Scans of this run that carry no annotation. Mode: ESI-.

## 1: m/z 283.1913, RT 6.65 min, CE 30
mz,rel. int.
283.1985,0.008
283.2643,1.000

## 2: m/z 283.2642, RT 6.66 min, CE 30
mz,rel. int.
283.1974,0.012
283.2643,1.000
283.3291,0.006
283.3465,0.007

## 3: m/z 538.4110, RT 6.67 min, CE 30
mz,rel. int.
99.0086,1.000
100.0120,0.273
101.0129,0.109

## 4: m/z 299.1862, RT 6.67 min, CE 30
mz,rel. int.
59.0139,0.778
87.0088,0.543
217.0038,0.404
240.8879,0.244
248.9204,0.256
299.1897,1.000

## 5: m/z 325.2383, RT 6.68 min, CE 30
mz,rel. int.
59.0136,0.301
325.2380,1.000

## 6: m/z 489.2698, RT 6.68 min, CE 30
mz,rel. int.
59.0140,1.000
87.0086,0.729
143.0717,0.333
366.6626,0.297
435.9561,0.354
489.2761,0.365

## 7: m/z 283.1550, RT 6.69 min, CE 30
mz,rel. int.
283.1553,0.006
283.1971,0.011
283.2643,1.000

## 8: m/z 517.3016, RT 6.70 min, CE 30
mz,rel. int.
59.0139,0.045
91.0223,0.046
159.0846,1.000

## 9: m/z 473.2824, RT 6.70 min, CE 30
mz,rel. int.
59.0138,0.365
99.0460,0.084
113.0790,0.076
186.1445,0.068
188.0368,0.068
317.9265,0.066
359.7818,0.071
473.2830,1.000

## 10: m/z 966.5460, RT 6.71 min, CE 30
mz,rel. int.
103.4308,0.040
130.7562,0.031
141.0168,1.000
262.6230,0.037
301.2192,0.065
499.3234,0.032

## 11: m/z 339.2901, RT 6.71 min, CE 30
mz,rel. int.
59.0138,0.154
296.1401,0.094
339.2870,1.000

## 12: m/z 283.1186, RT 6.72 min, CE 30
mz,rel. int.
83.0502,1.000

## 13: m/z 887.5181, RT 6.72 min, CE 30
mz,rel. int.
207.9351,0.175
257.2272,0.212
295.2644,0.312
301.2185,0.667
302.2212,1.000
303.2238,0.586
813.5262,0.302

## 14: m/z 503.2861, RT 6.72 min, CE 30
mz,rel. int.
59.0138,1.000
76.0266,0.501
76.9283,0.445
97.0659,0.747

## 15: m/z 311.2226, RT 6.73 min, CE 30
mz,rel. int.
267.1998,0.511
311.2225,1.000

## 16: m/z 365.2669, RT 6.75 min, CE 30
mz,rel. int.
59.0138,0.173
229.8210,0.137
283.2646,1.000
357.6533,0.130
365.2688,0.241

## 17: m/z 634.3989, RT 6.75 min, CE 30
mz,rel. int.
75.8061,0.428
99.0086,1.000
122.9153,0.463

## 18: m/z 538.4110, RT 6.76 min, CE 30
mz,rel. int.
99.0086,1.000

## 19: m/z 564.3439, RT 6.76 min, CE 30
mz,rel. int.
85.0043,0.005
99.0086,0.021
564.3442,1.000

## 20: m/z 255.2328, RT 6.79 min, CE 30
mz,rel. int.
87.0086,0.006
255.2326,1.000

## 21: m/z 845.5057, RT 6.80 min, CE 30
mz,rel. int.
267.2341,0.750
295.2281,0.845
296.2322,0.852
471.0830,0.320
557.8804,0.355
771.5375,1.000

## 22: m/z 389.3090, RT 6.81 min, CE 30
mz,rel. int.
59.0138,1.000
87.0095,0.070
162.8146,0.059
367.0749,0.048

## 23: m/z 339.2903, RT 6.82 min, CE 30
mz,rel. int.
59.0142,1.000
201.1601,0.856

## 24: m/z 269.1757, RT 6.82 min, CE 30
mz,rel. int.
72.9934,0.612
269.1773,1.000

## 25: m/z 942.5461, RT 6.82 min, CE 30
mz,rel. int.
121.6514,0.046
121.7512,0.041
134.1808,0.041
141.0169,1.000
239.3201,0.044
326.4344,0.051
387.4044,0.043
936.7794,0.047

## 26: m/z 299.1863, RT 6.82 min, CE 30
mz,rel. int.
59.0136,0.590
63.8875,0.299
87.0090,0.415
113.0608,0.300
217.0044,0.675
299.1895,1.000

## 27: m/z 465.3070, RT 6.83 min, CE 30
mz,rel. int.
59.0139,1.000
205.9408,0.207
231.8631,0.206
405.2883,0.542

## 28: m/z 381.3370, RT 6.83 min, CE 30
mz,rel. int.
94.1025,0.172
112.9179,0.163
243.9996,0.160
381.3424,1.000

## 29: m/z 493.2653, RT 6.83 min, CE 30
mz,rel. int.
57.0275,0.641
57.0344,0.861
59.0138,1.000
65.0244,0.715
125.8781,0.701

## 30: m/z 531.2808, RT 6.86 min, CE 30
mz,rel. int.
56.9805,0.843
61.1632,0.771
125.2047,0.883
396.4749,1.000
506.7713,0.869

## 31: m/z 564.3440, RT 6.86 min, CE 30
mz,rel. int.
91.9593,0.020
106.1265,0.016
504.2171,0.042
543.0469,0.021
564.3444,1.000

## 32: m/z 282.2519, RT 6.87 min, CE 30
mz,rel. int.
121.7219,0.076
208.8335,0.066
282.2518,1.000

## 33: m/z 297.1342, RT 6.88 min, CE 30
mz,rel. int.
297.0486,0.009
297.2425,0.148
297.2798,1.000

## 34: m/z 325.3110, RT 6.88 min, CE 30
mz,rel. int.
73.5578,0.238
78.6946,0.244
89.6486,0.310
94.6785,0.269
190.4307,0.227
308.2167,0.285
325.3136,1.000

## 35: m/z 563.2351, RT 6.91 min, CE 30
mz,rel. int.
144.6149,0.049
225.7676,0.052
503.2142,1.000

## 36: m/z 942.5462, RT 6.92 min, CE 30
mz,rel. int.
141.0169,1.000
159.5945,0.036
189.4899,0.046
531.9945,0.039
658.1570,0.042

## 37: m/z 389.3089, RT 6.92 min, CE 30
mz,rel. int.
53.4763,0.061
59.0138,1.000
70.4278,0.060
71.3525,0.053
112.6983,0.063
123.3375,0.061
220.5534,0.059

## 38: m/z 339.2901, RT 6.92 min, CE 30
mz,rel. int.
59.0140,0.092
95.8790,0.094
339.2851,1.000

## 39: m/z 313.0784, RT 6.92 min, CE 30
mz,rel. int.
59.0138,0.618
91.0219,1.000
255.1964,0.147

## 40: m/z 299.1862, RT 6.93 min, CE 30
mz,rel. int.
59.0138,0.828
70.9510,0.269
87.0086,0.512
126.9992,0.331
138.1513,0.284
141.0558,0.294
217.0038,0.637
255.1601,0.339
259.3135,0.272
299.1886,1.000

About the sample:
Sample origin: Caenorhabditis elegans
Instrument: Thermo Orbitrap ID-X Tribrid
Medium: NGM plates with OP50, 51 mM NaCl
Method: negative mode lipidomics, C18
Time: day 1 adult
Material: whole worms (day 1 adults)
Genotype: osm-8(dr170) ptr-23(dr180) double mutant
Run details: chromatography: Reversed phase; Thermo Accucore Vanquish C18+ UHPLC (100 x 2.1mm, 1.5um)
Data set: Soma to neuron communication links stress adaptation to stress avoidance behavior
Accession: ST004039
